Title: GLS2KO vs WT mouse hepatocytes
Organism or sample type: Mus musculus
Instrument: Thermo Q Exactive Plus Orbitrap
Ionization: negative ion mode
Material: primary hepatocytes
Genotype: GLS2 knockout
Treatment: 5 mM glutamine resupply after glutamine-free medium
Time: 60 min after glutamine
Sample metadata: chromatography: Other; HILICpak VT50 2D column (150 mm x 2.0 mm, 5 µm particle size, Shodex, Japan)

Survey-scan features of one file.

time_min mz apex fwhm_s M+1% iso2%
20.51 133.0520 3.3e4 179 - -
20.53 126.8843 6.8e4 4 - -
20.54 126.9251 8.7e4 6 - -
20.54 126.8589 5.1e4 4 - -
20.54 126.8834 3.8e4 3 - -
20.56 126.9244 7.6e4 3 - -
20.56 376.0667 3.6e4 17 - -
20.57 126.8850 8.4e4 13 - -
20.59 99.0496 4.5e4 6 - -
20.62 126.2129 6.3e4 10 - -
20.63 101.0244 1.6e5 41 3 -
20.63 128.9595 9.9e4 100 - -
20.63 120.0567 7.7e4 114 - -
20.63 98.8488 4.7e4 6 - -
20.63 276.3305 3.7e4 6 - -
20.63 145.0618 3.7e4 32 - -
20.63 157.0520 3.4e4 13 - -
20.65 106.0411 2.3e5 257 - -
20.65 224.9031 2.3e5 212 - -
20.65 68.0142 1.8e5 24 - -
20.65 72.9931 9.6e4 24 - -
20.65 127.6023 8.9e4 8 - -
20.65 126.2139 8.8e4 8 - -
20.65 111.0200 8.5e4 350 - -
20.65 126.9520 7.5e4 6 - -
20.65 126.5562 5.8e4 17 - -
20.65 257.0069 5.7e4 15 - -
20.65 220.8873 4.7e4 77 - -
20.65 391.9593 3.3e4 51 - -
20.65 278.9889 3.1e4 14 - -
20.66 110.0360 9.9e4 87 - -
20.66 130.0871 3.9e4 299 - -
20.66 121.0295 3.4e4 24 - -
20.66 126.9188 3.2e4 13 - -
20.68 127.6016 6.9e4 9 - -
20.70 126.8584 6.8e4 22 - -
20.72 126.9512 5.6e4 4 - -
20.72 126.8574 3.7e4 10 - -
20.73 127.0510 2.4e5 4 - -
20.76 126.8849 4.2e4 10 - -
20.78 127.0519 2.2e5 3 - -
20.79 98.8484 4.4e4 10 - -
20.79 74.9423 3.3e4 11 - -
20.81 127.0508 2.5e5 3 - -
20.83 247.0935 1.1e5 20 11 -
20.88 126.2133 9.3e4 5 - -
20.88 126.8849 6.9e4 5 - -
20.88 126.9244 5.5e4 5 - -
20.88 74.0248 4.0e4 152 - -
20.89 127.0517 1.7e5 4 - -
20.95 126.8852 6.1e4 7 - -
20.95 130.0408 4.1e4 30 - -
20.97 127.6018 8.4e4 9 - -
20.98 126.8842 5.8e4 4 - -
20.98 126.9244 5.5e4 4 - -
21.01 99.0496 4.1e4 13 - -
21.01 74.9422 3.4e4 6 - -
21.01 75.0751 3.4e4 12 - -
21.01 277.2701 3.3e4 12 - -
21.01 276.3279 3.3e4 7 - -
21.02 68.0142 1.5e5 13 5 -
21.02 126.9253 9.1e4 6 - -
21.02 126.9519 6.9e4 19 - -
21.04 126.7596 2.3e5 5 - -
21.07 126.2131 6.5e4 6 - -
21.08 127.0512 2.0e5 5 - -
21.10 72.9931 9.0e4 10 - -
21.10 127.0525 3.3e4 11 - -
21.14 127.6023 8.7e4 10 - -
21.14 126.2137 8.6e4 16 - -
21.14 75.0750 3.7e4 4 - -
21.14 277.2697 3.3e4 4 - -
21.14 157.0520 3.0e4 16 - -
21.16 126.8583 6.5e4 3 - -
21.17 98.8483 4.5e4 6 - -
21.18 126.2141 5.4e4 3 - -
21.20 126.8846 4.3e4 8 - -
21.20 126.8575 3.1e4 4 - -
21.21 126.9512 5.5e4 12 - -
21.23 126.9257 4.5e4 9 - -
21.26 68.0142 1.8e5 14 - -
21.26 134.0472 1.7e5 143 - -
21.26 127.6024 8.2e4 20 - -
21.26 161.0455 7.4e4 18 - -
21.26 126.8583 7.1e4 13 - -
21.26 126.5562 5.3e4 5 37 -
21.26 126.9246 3.8e4 3 - -
21.26 127.2546 3.5e4 7 - -
21.26 415.9594 3.4e4 53 - -
21.26 108.0455 3.0e4 52 - -
21.27 455.9711 1.3e5 29 - -
21.29 396.0465 1.5e5 33 - -
21.29 477.9530 6.5e4 37 16 -
21.29 329.0621 6.2e4 21 13 -
21.29 126.8846 5.5e4 5 - -
21.30 72.9931 1.4e5 11 - -
21.30 76.0121 8.6e4 37 - -
21.30 131.0349 5.0e4 34 - -
21.32 157.0520 3.5e4 12 - -
21.33 188.9055 3.9e4 24 - -
21.35 126.7587 2.4e5 5 - -
21.36 657.1266 4.1e4 15 - -
21.36 418.0284 4.1e4 35 - -
21.36 503.1426 3.9e4 27 - -
21.36 118.0412 3.3e4 160 - -
21.38 635.1448 7.1e4 12 - -
21.38 165.0193 3.8e4 25 - -
21.38 344.0326 3.5e4 27 - -
21.38 525.1249 3.2e4 29 - -
21.38 102.9503 2.9e4 30 - -
21.39 68.0142 1.7e5 4 - -
21.39 126.9259 4.7e4 5 - -
21.39 126.8854 4.0e4 7 - -
21.41 72.9931 1.1e5 14 - -
21.44 126.8844 7.1e4 7 - -
21.44 126.8585 6.1e4 11 - -
21.45 126.9248 5.8e4 7 - -
21.48 126.7595 2.1e5 6 - -
21.48 76.0121 8.7e4 18 - -
21.48 126.9257 5.0e4 6 - -
21.51 99.0497 5.9e4 4 - -
21.51 98.8483 4.5e4 4 - -
21.51 75.0751 3.6e4 4 - -
21.53 296.6170 5.7e4 18 35 -
21.53 158.0471 3.0e4 11 - -
21.54 127.0148 8.0e4 413 - -
21.54 126.9517 7.0e4 19 - -
21.54 126.5562 3.6e4 10 - -
21.55 594.2422 3.2e4 15 40 -
21.57 101.0244 1.5e5 7 - -
21.57 126.8848 9.6e4 6 - -
21.57 127.6015 6.6e4 8 - -
21.57 126.2141 6.4e4 6 - -
21.57 126.8579 5.6e4 6 - -
21.57 126.9258 5.4e4 5 - -
21.58 130.0408 4.3e4 27 - -
21.60 126.9521 5.7e4 10 - -
21.60 423.9644 3.3e4 51 - -
21.60 157.0519 3.1e4 14 - -
21.64 127.6016 6.7e4 6 - -
21.69 68.0142 1.6e5 38 - -
21.69 101.0244 1.5e5 10 3 -
21.69 72.9931 1.3e5 24 - -
21.69 127.6024 8.8e4 13 - -
21.69 126.8583 7.3e4 7 - -
21.69 114.0560 4.2e4 120 - -
21.70 126.2133 8.5e4 11 - -
21.70 262.8798 4.5e4 48 - -
21.76 225.0493 4.6e4 18 - -
21.78 203.0675 1.4e5 18 7 -
21.78 146.0459 8.6e4 4 - -
21.78 316.9482 7.7e4 45 - -
21.78 145.0618 6.4e4 20 - -
21.78 185.0567 6.2e4 16 - -
21.78 384.9357 3.9e4 38 - -
21.78 157.0520 3.1e4 11 - -
21.82 121.0295 3.6e4 63 - -
21.85 126.2137 7.1e4 6 - -
21.86 126.8843 4.6e4 9 - -
21.86 222.8844 3.1e4 50 - -
21.88 134.0472 1.4e5 23 - -
21.88 126.9247 6.7e4 4 - -
21.89 126.8850 5.0e4 6 - -
21.89 98.8483 4.3e4 12 - -
21.91 126.9519 5.8e4 7 - -
21.91 355.9381 3.8e4 5 - -
21.94 126.7597 1.0e5 11 - -
21.94 126.9249 5.3e4 9 - -
21.97 91.0302 4.5e4 60 - -
21.98 140.0118 1.2e5 12 - -
21.98 220.0649 3.7e4 19 - -
22.00 126.7596 1.1e5 4 - -
22.03 126.8851 4.3e4 3 - -
22.03 157.0519 3.0e4 4 - -
22.04 127.6024 6.3e4 8 - -
22.06 126.8846 7.6e4 4 - -
22.06 126.9261 6.8e4 4 - -
22.06 355.9381 4.2e4 4 - -
22.06 328.9100 3.7e4 4 - -
22.07 140.0118 1.0e5 9 - -
22.07 127.0515 9.1e4 5 - -
22.07 126.9250 5.2e4 5 - -
22.09 126.5562 4.0e4 23 - -
22.09 127.2544 3.3e4 3 - -
22.11 126.9349 3.1e4 3 - -
22.14 91.0302 4.3e4 35 - -
22.16 106.0410 1.8e5 73 - -
22.16 99.0497 5.5e4 4 - -
22.16 75.0751 3.7e4 4 - -
22.16 378.0398 3.4e4 18 - -
22.16 277.2701 3.4e4 4 - -
22.17 130.0408 4.6e4 241 - -
22.17 98.8483 3.8e4 4 - -
22.20 224.9031 1.7e5 44 - -
22.20 126.2133 7.9e4 10 - -
22.20 126.8580 6.1e4 29 - -
22.22 234.8986 4.7e4 16 - -
22.22 124.0404 2.9e4 90 - -
22.23 101.0244 1.4e5 27 - -
22.23 116.0255 1.2e5 122 9 -
22.29 160.0615 1.9e5 13 5 -
22.29 127.0521 1.5e5 6 - -
22.29 72.9931 1.4e5 5 - -
22.29 254.9263 5.4e4 4 - -
22.29 74.9423 4.0e4 5 - -
22.29 104.0434 2.9e4 67 - -
22.30 232.9444 5.5e4 4 - -
22.30 294.0360 5.2e4 5 - -
22.30 147.0299 3.2e4 4 - -
22.30 112.0405 3.2e4 79 - -
22.32 370.9126 1.4e5 3 - -
22.32 246.8638 1.4e5 6 - -
22.32 356.8970 1.2e5 4 - -
22.32 284.9160 7.7e4 5 - -
22.32 366.8231 4.9e4 4 - -
22.32 344.8410 4.7e4 5 - -
22.32 674.7864 4.4e4 5 - -
22.32 464.7997 3.7e4 3 - -
22.32 126.9345 3.3e4 9 - -
22.32 157.0520 3.0e4 10 - -
22.33 126.7597 1.3e5 10 - -
22.33 456.8467 4.6e4 5 - -
22.35 313.8911 1.3e5 6 - -
22.35 127.6018 7.9e4 13 - -
22.35 554.8247 7.4e4 12 - -
22.35 126.2139 7.2e4 14 - -
22.35 316.0211 6.9e4 4 - -
22.35 97.0677 6.6e4 12 - -
22.35 226.8303 5.0e4 6 - -
22.35 318.0182 4.0e4 4 - -
22.35 772.7640 3.2e4 21 - -
22.36 652.8025 1.0e5 7 - -
22.36 305.0450 9.6e4 18 - -
22.36 369.9539 8.2e4 7 - -
22.36 300.9540 5.7e4 7 - -
22.36 306.0405 3.7e4 6 - -
22.36 489.9899 3.3e4 6 - -
22.36 99.9532 3.2e4 5 - -
22.36 587.9677 3.2e4 5 - -
22.38 404.0539 6.8e4 35 - -
22.38 126.9249 6.5e4 9 - -
22.38 304.1152 6.3e4 14 - -
22.38 253.8094 5.4e4 32 - -
22.38 426.0360 3.4e4 7 - -
22.38 99.0503 2.9e4 6 - -
22.39 180.9311 3.3e4 18 - -
22.39 98.9630 2.9e4 11 - -
22.41 126.8843 6.7e4 9 - -
22.42 97.0007 6.5e4 15 - -
22.42 126.9515 6.4e4 11 - -
22.43 98.8482 1.9e5 8 - -
22.43 194.6678 1.1e5 8 - -
22.43 127.0148 8.8e4 409 - -
22.43 78.8872 8.5e4 3 - -
22.43 176.6950 7.7e4 9 - -
22.43 82.9542 3.1e4 11 - -
22.45 96.8726 1.7e5 3 - -
22.45 126.7597 1.5e5 5 - -
22.45 142.9750 1.3e5 27 - -
22.45 127.6025 7.1e4 6 - -
22.45 97.4352 6.7e4 6 - -
22.45 96.5074 6.6e4 10 - -
22.45 78.8877 3.2e4 9 - -
22.46 178.9402 1.5e5 24 - -
22.46 80.9633 7.0e4 20 - -
22.46 608.8369 5.8e4 24 - -
22.48 177.9402 3.5e4 20 - -
22.49 65.0145 2.0e5 9 - -
22.49 177.1765 8.6e4 7 - -
22.49 296.8949 6.4e4 37 - -
22.49 100.8422 5.9e4 7 - -
22.49 381.4738 3.2e4 10 - -
22.50 99.0496 2.0e5 7 - -
22.50 195.2247 1.3e5 7 - -
22.50 79.0307 9.1e4 7 - -
22.50 101.0497 6.9e4 7 - -
22.50 126.9248 6.9e4 8 - -
22.50 96.9834 6.4e4 4 - -
22.50 194.6699 3.8e4 8 - -
22.50 75.0752 3.4e4 9 - -
22.50 328.5138 2.9e4 11 - -
22.53 98.9555 4.7e4 25 - -
22.56 126.8849 6.9e4 9 - -
22.56 126.9520 6.9e4 15 - -
22.56 196.9260 6.9e4 31 - -
22.56 728.7982 6.4e4 21 - -
22.56 195.9507 6.4e4 21 - -
22.56 232.9024 5.0e4 46 - -
22.56 134.0359 4.4e4 7 - -
22.56 468.0082 2.9e4 17 - -
22.58 434.8647 2.4e5 53 - -
22.58 510.8592 2.0e5 28 - -
22.58 390.9008 1.5e5 19 - -
22.58 370.0314 1.2e5 29 - -
22.58 428.8568 6.7e4 18 - -
22.58 330.8796 6.1e4 40 - -
22.58 82.9542 4.5e4 6 - -
22.58 316.9100 3.9e4 17 - -
22.58 548.8144 3.6e4 17 - -
22.58 488.8775 3.5e4 8 - -
22.58 157.0520 3.0e4 12 - -
22.59 190.8847 2.5e5 56 - -
22.59 630.8207 1.6e5 25 - -
22.59 327.9821 1.2e5 41 - -
22.59 194.6680 8.5e4 9 - -
22.59 288.0073 7.5e4 32 - -
22.59 176.6951 6.6e4 9 - -
22.59 97.4347 5.8e4 8 - -
22.59 126.8585 5.7e4 37 - -
22.59 102.9503 5.5e4 64 - -
22.59 414.8870 4.2e4 20 - -
22.61 98.8482 1.8e5 9 - -
22.61 79.0306 7.0e4 9 - -
22.61 177.1763 6.9e4 7 - -
22.61 126.2134 6.8e4 8 - -
22.61 97.0678 6.5e4 4 - -
22.61 78.8872 6.4e4 5 - -
22.61 96.5078 5.6e4 11 - -
22.61 170.9970 3.4e4 35 - -
22.61 99.0502 3.3e4 4 - -
22.61 100.9608 3.1e4 28 - -
22.61 98.4727 2.9e4 29 - -
22.62 97.0011 4.6e4 9 - -
22.66 100.9531 1.9e5 58 - -
22.66 272.0540 1.3e5 46 - -
22.66 68.0142 1.2e5 4 - -
22.66 286.0102 1.1e5 33 - -
22.66 127.2546 3.8e4 12 - -
22.66 96.7365 3.7e4 14 - -
22.66 97.2031 3.3e4 4 - -
22.71 128.0352 2.6e5 284 8 -
22.71 102.0560 2.2e5 16 - -
22.71 96.8725 1.3e5 14 - -
22.71 98.8490 8.0e4 18 - -
22.71 101.0496 6.2e4 4 - -
22.71 79.0310 6.1e4 4 - -
22.71 97.0005 3.7e4 10 - -
22.71 194.6700 3.3e4 8 - -
22.72 126.2139 6.7e4 15 - -
22.72 750.7825 5.0e4 41 - -
22.76 126.8847 4.2e4 6 - -
22.78 173.0106 2.9e4 10 - -
22.79 315.9634 2.0e5 46 - -
22.79 343.0916 4.5e4 16 - -
22.79 98.9811 3.0e4 33 - -
22.81 314.9697 4.3e4 33 - -
22.81 126.8590 3.4e4 14 - -
22.84 96.8719 2.3e5 5 - -
22.84 273.9915 1.6e5 45 - -
22.84 98.8483 1.6e5 4 - -
22.84 78.8872 4.4e4 4 - -
22.84 329.9790 4.0e4 13 - -
22.84 177.1763 2.9e4 3 - -
22.85 127.0510 2.5e5 8 - -
22.85 97.0671 1.8e5 8 - -
22.85 96.8724 7.5e4 15 - -
22.85 101.0495 4.2e4 9 - -
22.85 195.2254 3.9e4 8 - -
22.85 82.9542 3.4e4 39 - -
22.89 126.7596 1.1e5 17 - -
22.89 98.8490 5.3e4 21 - -
22.91 72.9931 1.2e5 7 - -
22.91 126.9252 5.2e4 5 - -
22.91 96.9831 3.3e4 8 - -
22.91 98.9629 2.9e4 4 - -
22.92 172.0098 1.1e5 26 - -
22.93 271.9944 2.2e5 47 7 -
22.93 366.9607 8.7e4 24 - -
22.93 127.0521 7.7e4 10 - -
22.93 173.0107 4.9e4 12 - -
22.93 100.8423 4.9e4 10 - -
22.93 98.9559 3.2e4 9 - -
22.93 79.0306 3.0e4 9 - -
22.95 126.9515 4.9e4 8 - -
22.96 68.0142 1.3e5 6 - -
22.96 96.9562 2.9e4 9 - -
22.98 388.9426 1.3e5 34 - -
22.99 486.9193 8.7e4 22 - -
22.99 269.9865 3.9e4 27 - -
22.99 606.8786 3.2e4 28 - -
23.01 126.9255 5.4e4 10 - -
23.02 68.0142 1.4e5 7 - -
23.04 72.9931 1.8e5 36 - -
23.04 343.0204 1.4e5 22 - -
23.04 127.6019 6.2e4 4 - -
23.04 126.8851 5.4e4 15 - -
23.04 99.4286 3.3e4 46 - -
23.04 96.5075 3.1e4 6 - -
23.04 98.4727 3.0e4 12 - -
23.04 98.9353 3.0e4 11 - -
23.04 97.4350 3.0e4 17 - -
23.06 508.9010 3.7e4 28 - -
23.08 65.0144 1.8e5 4 - -
23.09 127.0519 1.2e5 5 - -
23.09 99.0502 5.5e4 7 - -
23.11 290.9653 7.0e4 30 - -
23.14 126.2140 4.7e4 5 - -
23.15 68.0142 1.4e5 4 - -
23.15 100.0040 3.9e4 60 - -
23.15 129.0555 3.8e4 47 - -
